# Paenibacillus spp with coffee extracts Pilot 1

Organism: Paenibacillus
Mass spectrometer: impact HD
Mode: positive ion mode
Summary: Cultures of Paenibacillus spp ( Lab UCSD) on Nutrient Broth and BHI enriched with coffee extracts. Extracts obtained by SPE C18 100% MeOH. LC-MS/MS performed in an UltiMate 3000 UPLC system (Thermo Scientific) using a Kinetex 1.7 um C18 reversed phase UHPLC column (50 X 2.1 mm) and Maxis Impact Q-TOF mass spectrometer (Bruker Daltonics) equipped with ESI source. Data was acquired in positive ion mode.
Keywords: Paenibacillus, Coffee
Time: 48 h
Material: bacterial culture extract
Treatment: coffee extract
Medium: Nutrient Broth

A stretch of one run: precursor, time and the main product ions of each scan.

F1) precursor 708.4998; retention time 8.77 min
117.0633(0.31) 240.9503(0.35) 389.2401(0.53) 409.2596(0.49) 438.2831(0.80) 438.7909(0.31) 447.2861(0.36) 454.9606(0.30) 467.3097(0.63) 496.8384(0.32) 525.3484(0.42) 551.3274(0.85) 554.3735(0.34) 559.5179(0.55) 583.3931(0.50) 583.8970(0.46) 607.3979(0.81) 612.4159(0.43) 612.9094(0.45) 641.4442(0.49) 663.4521(1.00) 664.4614(0.62) 670.4601(0.47) 670.9509(0.33) 695.4770(0.88) 695.7249(0.56) 699.9841(0.39) 706.4904(0.58)

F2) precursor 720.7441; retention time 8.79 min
380.7436(0.03) 409.2599(0.04) 435.2767(0.04) 467.3059(0.05) 496.3286(0.05) 525.8452(0.03) 583.3978(0.04) 685.4372(1.00) 709.4843(0.10) 709.7345(0.10) 709.9873(0.05) 720.7424(0.43)

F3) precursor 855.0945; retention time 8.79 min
454.9694(0.08) 467.8046(0.08) 513.0137(0.07) 709.9814(0.11) 815.5486(0.11) 815.8131(0.10) 816.0549(0.19) 816.3047(0.09) 837.5857(0.12) 837.8302(0.13) 838.0680(0.10) 838.3204(0.08) 840.0836(0.46) 840.3334(0.77) 840.5834(0.80) 840.8331(0.48) 841.0866(0.27) 841.3369(0.13) 851.3354(0.35) 851.5899(0.36) 851.8444(0.30) 852.0870(0.28) 852.3364(0.41) 852.5800(0.16) 852.8276(0.18) 853.0807(0.19) 853.5703(0.13) 855.0942(1.00)

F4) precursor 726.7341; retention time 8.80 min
685.4368(1.00) 686.4416(0.47) 687.4444(0.12) 709.4845(0.12) 709.7372(0.18) 709.9863(0.14) 710.2375(0.09) 710.4887(0.06) 723.4944(0.05) 723.7420(0.05) 723.9975(0.28) 724.2480(0.43) 724.4990(0.33) 724.7497(0.22) 724.9999(0.12)

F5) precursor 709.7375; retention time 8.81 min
117.0636(0.01) 380.2418(0.02) 380.7430(0.01) 409.2606(0.02) 435.2785(0.01) 467.3031(0.02) 473.9818(0.01) 495.2619(0.02) 496.3315(0.01) 525.3487(0.03) 551.3263(0.01) 554.3696(0.03) 559.5176(0.03) 583.3882(0.02) 583.8946(0.02) 607.3833(0.02) 608.3904(0.02) 612.4148(0.01) 612.9125(0.01) 641.4329(0.01) 663.4550(0.03) 679.4705(0.01) 694.9771(0.01) 695.2295(0.02) 695.4755(0.03) 695.7221(0.01) 706.4904(0.02) 709.7371(1.00)

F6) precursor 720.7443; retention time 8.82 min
172.9587(0.04) 389.2445(0.05) 415.9275(0.03) 435.2835(0.03) 438.2768(0.03) 467.3075(0.03) 493.3308(0.03) 525.3499(0.07) 525.8550(0.03) 554.3693(0.05) 554.8734(0.03) 559.5132(0.03) 583.8972(0.03) 612.4147(0.07) 685.4378(1.00) 686.4335(0.07) 709.4894(0.17) 709.7409(0.15) 709.9842(0.09) 710.2438(0.06) 720.7438(0.49)

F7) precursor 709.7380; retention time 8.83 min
342.2143(0.01) 380.2377(0.02) 409.2598(0.01) 415.9314(0.01) 438.2843(0.02) 454.9618(0.01) 467.3048(0.01) 496.3222(0.01) 496.8257(0.01) 525.3457(0.01) 525.8507(0.01) 551.3407(0.01) 554.3726(0.01) 559.5167(0.02) 560.5161(0.01) 583.3863(0.02) 607.3910(0.02) 612.4142(0.02) 641.4410(0.02) 641.9442(0.01) 663.4579(0.02) 679.4593(0.01) 694.9764(0.02) 695.2240(0.02) 695.4719(0.03) 695.7223(0.01) 706.4889(0.02) 709.7379(1.00)

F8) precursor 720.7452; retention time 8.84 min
438.2812(0.05) 467.3102(0.04) 493.6570(0.04) 496.3253(0.04) 525.3542(0.04) 555.3756(0.04) 583.8967(0.03) 612.4124(0.03) 641.4377(0.03) 685.4381(1.00) 709.4840(0.11) 709.7411(0.15) 709.9874(0.05) 710.2437(0.04) 720.7441(0.48)

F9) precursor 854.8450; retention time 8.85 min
438.2818(0.06) 699.4891(0.07) 808.3055(0.06) 808.5501(0.06) 815.5493(0.08) 815.8039(0.11) 816.0463(0.07) 816.3000(0.08) 837.8172(0.11) 838.0660(0.14) 838.3307(0.06) 840.0840(0.37) 840.3303(0.42) 840.5807(0.47) 840.8351(0.37) 841.0858(0.18) 841.3294(0.12) 841.5774(0.10) 851.0875(0.16) 851.3442(0.25) 851.5939(0.30) 851.8450(0.17) 852.0820(0.15) 852.3300(0.26) 852.5798(0.16) 852.8276(0.11) 853.0805(0.12) 854.8455(1.00)

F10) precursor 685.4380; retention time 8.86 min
685.4373(1.00)

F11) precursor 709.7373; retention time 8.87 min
117.0648(0.01) 380.2393(0.02) 389.2482(0.01) 409.2586(0.02) 435.2846(0.01) 438.2792(0.01) 438.7812(0.01) 447.2963(0.01) 467.3027(0.01) 467.8175(0.01) 493.3247(0.02) 496.3243(0.01) 496.8281(0.02) 525.3445(0.02) 525.8481(0.01) 551.3276(0.01) 554.3701(0.01) 559.5162(0.02) 583.3912(0.02) 607.3978(0.02) 612.4158(0.02) 641.4350(0.01) 663.4547(0.02) 694.9727(0.01) 695.2200(0.02) 695.4794(0.02) 707.4975(0.01) 709.7363(1.00)

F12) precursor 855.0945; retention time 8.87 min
699.4691(0.08) 699.9703(0.07) 815.5606(0.07) 815.8030(0.16) 816.0627(0.12) 816.3005(0.08) 826.5591(0.07) 837.5767(0.08) 838.0714(0.07) 838.3265(0.09) 840.0789(0.33) 840.3295(0.70) 840.5820(0.58) 840.8354(0.49) 841.0878(0.23) 841.3265(0.11) 851.1070(0.07) 851.3357(0.22) 851.5858(0.27) 851.8441(0.25) 852.0887(0.30) 852.3320(0.41) 852.5834(0.23) 852.8393(0.12) 853.0688(0.08) 853.3205(0.11) 853.5748(0.13) 855.0930(1.00)

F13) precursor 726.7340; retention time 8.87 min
685.4373(1.00) 686.4413(0.47) 687.4432(0.11) 709.4850(0.17) 709.7366(0.22) 709.9872(0.17) 710.2400(0.10) 710.4904(0.05) 710.7364(0.03) 723.4913(0.04) 723.7400(0.07) 723.9951(0.33) 724.2468(0.53) 724.4969(0.47) 724.7485(0.30) 724.9980(0.11)

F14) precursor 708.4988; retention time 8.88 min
186.1044(0.48) 409.2592(0.98) 415.9296(0.41) 435.2818(0.57) 438.2844(0.47) 447.2877(0.48) 454.9581(0.65) 467.3032(0.73) 495.2650(0.65) 496.3211(0.59) 525.3436(0.92) 551.3245(0.87) 554.3691(0.54) 559.5168(0.67) 583.3920(0.85) 583.8899(0.59) 584.3909(0.49) 607.3896(1.00) 621.4159(0.41) 641.4276(0.52) 663.4528(0.51) 694.9799(0.77) 695.2348(0.53) 695.7255(0.42) 706.2786(0.43) 706.4873(0.70) 706.6646(0.47) 706.8771(0.40)

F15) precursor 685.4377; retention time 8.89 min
685.3339(0.01) 685.4376(1.00)

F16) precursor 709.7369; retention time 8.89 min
380.2423(0.01) 389.2438(0.01) 409.2632(0.01) 415.9305(0.01) 429.2780(0.01) 435.2814(0.01) 438.2845(0.01) 447.2885(0.02) 454.9634(0.01) 467.3024(0.01) 487.3253(0.01) 496.3213(0.02) 496.8298(0.01) 525.3471(0.02) 551.3226(0.01) 554.3685(0.01) 554.8655(0.01) 559.5259(0.01) 583.9005(0.01) 607.3963(0.02) 612.4103(0.01) 641.4302(0.01) 641.9400(0.01) 663.4542(0.02) 695.2242(0.03) 699.4818(0.01) 706.4739(0.01) 709.7351(1.00)

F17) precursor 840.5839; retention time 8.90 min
176.9943(0.03) 409.2570(0.03) 435.2821(0.03) 686.4354(0.04) 687.4427(0.06) 757.5255(0.05) 787.0427(0.03) 793.7960(0.06) 800.7975(0.03) 804.7969(0.04) 805.0526(0.04) 823.5546(0.03) 825.5734(0.06) 825.8279(0.05) 826.0739(0.09) 826.3194(0.07) 826.5700(0.05) 826.8149(0.09) 827.0661(0.04) 827.3162(0.04) 837.3588(0.04) 837.5655(0.15) 837.8182(0.18) 838.0732(0.13) 838.3214(0.11) 838.5662(0.07) 838.8165(0.04) 840.5817(1.00)

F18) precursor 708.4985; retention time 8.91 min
157.0794(0.41) 389.2475(0.42) 409.2627(0.90) 415.9336(0.50) 438.2830(1.00) 467.3079(0.68) 467.8089(0.43) 496.3257(0.55) 496.8249(0.45) 505.3243(0.40) 519.2552(0.36) 525.3500(0.90) 525.8460(0.61) 551.3257(0.79) 554.3687(0.83) 554.8829(0.41) 583.3901(0.79) 607.3969(0.62) 608.3963(0.39) 612.4119(0.36) 612.9144(0.43) 641.9293(0.65) 663.4618(0.78) 664.4576(0.47) 694.9747(0.36) 695.2263(0.49) 695.4765(0.47) 699.4762(0.50)

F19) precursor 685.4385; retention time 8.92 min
685.4374(1.00)

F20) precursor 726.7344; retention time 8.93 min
685.4375(1.00) 686.4428(0.50) 687.4434(0.14) 709.4865(0.20) 709.7368(0.27) 709.9888(0.23) 710.2386(0.14) 710.4874(0.08) 710.7390(0.03) 723.4935(0.07) 723.7433(0.08) 723.9971(0.43) 724.2472(0.61) 724.4982(0.57) 724.7502(0.38) 725.0012(0.17)

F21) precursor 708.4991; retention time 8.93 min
186.1038(0.59) 186.9764(0.38) 240.9525(0.39) 351.7203(0.46) 380.2343(0.65) 409.2587(0.77) 435.2804(0.45) 438.2827(0.85) 467.3082(0.78) 473.9722(0.38) 496.3242(0.62) 496.8296(0.41) 525.8521(0.55) 551.3303(0.70) 554.3708(1.00) 583.3854(0.62) 607.3884(0.76) 608.3922(0.51) 612.4128(0.47) 612.9100(0.38) 641.4294(0.47) 663.4562(0.68) 670.4485(0.52) 694.9656(0.80) 695.2225(0.52) 706.0662(0.40) 706.2385(0.42) 706.4871(0.46)

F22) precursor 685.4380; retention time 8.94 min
685.4373(1.00)

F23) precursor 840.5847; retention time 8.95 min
473.9749(0.04) 474.3179(0.04) 493.3211(0.05) 493.6592(0.05) 532.3469(0.04) 670.4589(0.04) 699.4846(0.03) 709.7394(0.04) 724.5047(0.03) 793.5415(0.04) 793.7870(0.04) 804.8002(0.05) 816.3087(0.03) 825.5666(0.05) 825.8277(0.07) 826.0722(0.08) 826.3206(0.03) 826.5760(0.06) 826.8119(0.04) 827.0620(0.05) 827.3040(0.05) 837.5723(0.10) 837.8179(0.17) 838.0703(0.20) 838.3167(0.08) 838.5654(0.11) 838.8134(0.04) 840.5831(1.00)

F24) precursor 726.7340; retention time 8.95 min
685.4376(1.00) 686.4410(0.45) 687.4443(0.11) 709.4869(0.16) 709.7360(0.27) 709.9858(0.23) 710.2384(0.15) 710.4869(0.08) 710.7432(0.03) 723.4926(0.05) 723.7419(0.06) 723.9960(0.38) 724.2476(0.58) 724.4987(0.52) 724.7488(0.33) 724.9989(0.17)

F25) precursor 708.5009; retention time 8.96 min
186.1040(0.46) 380.2393(0.53) 409.7592(0.47) 415.9306(0.65) 438.2784(0.58) 447.2912(0.50) 454.9620(0.58) 467.3034(0.70) 496.3271(0.72) 496.8254(0.46) 525.3524(0.51) 551.3348(0.69) 554.3745(1.00) 554.8615(0.72) 583.3880(0.46) 583.8988(0.52) 607.3926(0.69) 612.4172(0.52) 612.9192(0.65) 641.4352(0.83) 641.9335(0.58) 642.4379(0.47) 663.4509(0.46) 670.4596(0.55) 695.2199(0.65) 695.4796(0.48) 706.0851(0.52) 706.4888(0.65)

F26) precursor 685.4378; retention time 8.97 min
172.9595(0.01) 685.4374(1.00)

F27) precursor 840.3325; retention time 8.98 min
409.2685(0.04) 435.2755(0.04) 438.2791(0.05) 512.6715(0.04) 686.4420(0.07) 687.4447(0.06) 709.7251(0.04) 710.2419(0.05) 793.7883(0.06) 804.5499(0.04) 804.8013(0.06) 819.5569(0.04) 825.5739(0.05) 825.8266(0.05) 826.0764(0.07) 826.3234(0.04) 826.5688(0.08) 826.8177(0.06) 827.0635(0.06) 827.3215(0.04) 827.5663(0.04) 837.5704(0.13) 837.8213(0.17) 838.0744(0.10) 838.1780(0.04) 838.3232(0.17) 838.5660(0.08) 840.3337(1.00)

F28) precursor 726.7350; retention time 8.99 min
685.4376(1.00) 686.4411(0.51) 687.4455(0.13) 709.4861(0.19) 709.7364(0.31) 709.9876(0.29) 710.2383(0.16) 710.4915(0.08) 710.7426(0.03) 723.2917(0.03) 723.4936(0.07) 723.7451(0.07) 723.9955(0.55) 724.2470(0.71) 724.4987(0.64) 724.7479(0.39) 724.9999(0.18)

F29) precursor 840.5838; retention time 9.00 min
473.9793(0.03) 512.6758(0.04) 699.9778(0.05) 724.2402(0.04) 786.5442(0.03) 793.5475(0.03) 793.7907(0.06) 797.2918(0.04) 801.3009(0.04) 804.7922(0.07) 805.0502(0.03) 819.5564(0.04) 822.9452(0.03) 825.5746(0.07) 825.8237(0.10) 826.0770(0.05) 826.3218(0.04) 826.5663(0.04) 826.8146(0.07) 827.0579(0.06) 836.8342(0.04) 837.5594(0.08) 837.8179(0.16) 838.0723(0.25) 838.3208(0.10) 838.5748(0.05) 838.8116(0.04) 840.5833(1.00)

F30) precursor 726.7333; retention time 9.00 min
685.4373(1.00) 686.4399(0.41) 687.4465(0.12) 709.4843(0.21) 709.7366(0.35) 709.9867(0.26) 710.2385(0.20) 710.4893(0.08) 710.7330(0.04) 723.4944(0.06) 723.7397(0.08) 723.9945(0.52) 724.2470(0.74) 724.4969(0.64) 724.7480(0.40) 724.9984(0.22)
